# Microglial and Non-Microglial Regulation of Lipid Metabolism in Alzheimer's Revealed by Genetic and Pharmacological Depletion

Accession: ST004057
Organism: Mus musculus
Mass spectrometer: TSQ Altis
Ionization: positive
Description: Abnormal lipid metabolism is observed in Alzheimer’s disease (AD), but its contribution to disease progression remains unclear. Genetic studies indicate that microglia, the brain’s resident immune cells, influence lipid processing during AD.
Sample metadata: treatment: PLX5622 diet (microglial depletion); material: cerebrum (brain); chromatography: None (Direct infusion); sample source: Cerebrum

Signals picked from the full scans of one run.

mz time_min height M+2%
882.2 12.43 2.0e5 -
659.2 12.43 2.0e5 -
546.6 12.43 1.7e5 -
644.8 12.43 1.1e5 -
925.0 12.44 2.5e5 -
598.4 12.44 2.5e5 -
615.7 12.44 2.4e5 -
552.5 12.44 2.2e5 -
660.0 12.44 2.1e5 -
612.2 12.44 1.7e5 -
640.2 12.44 1.6e5 -
522.6 12.44 1.6e5 -
655.2 12.44 1.5e5 -
544.6 12.44 1.4e5 -
974.8 12.46 2.8e5 -
919.2 12.46 2.7e5 -
576.9 12.46 2.4e5 -
664.2 12.46 2.1e5 -
649.8 12.46 2.0e5 -
941.0 12.46 1.8e5 -
642.0 12.46 1.4e5 -
918.2 12.48 2.7e5 -
993.7 12.48 2.4e5 -
873.9 12.48 2.3e5 -
594.6 12.48 2.1e5 -
667.6 12.48 2.0e5 -
998.5 12.48 1.9e5 -
965.1 12.48 1.7e5 -
889.9 12.49 2.5e5 -
950.8 12.49 2.5e5 -
991.8 12.49 2.4e5 -
959.1 12.49 2.4e5 -
966.4 12.49 2.2e5 -
542.2 12.49 2.1e5 -
592.3 12.49 1.7e5 -
916.0 12.51 2.8e5 -
985.0 12.51 2.6e5 -
975.9 12.51 2.4e5 -
636.5 12.51 2.2e5 -
513.3 12.51 2.1e5 -
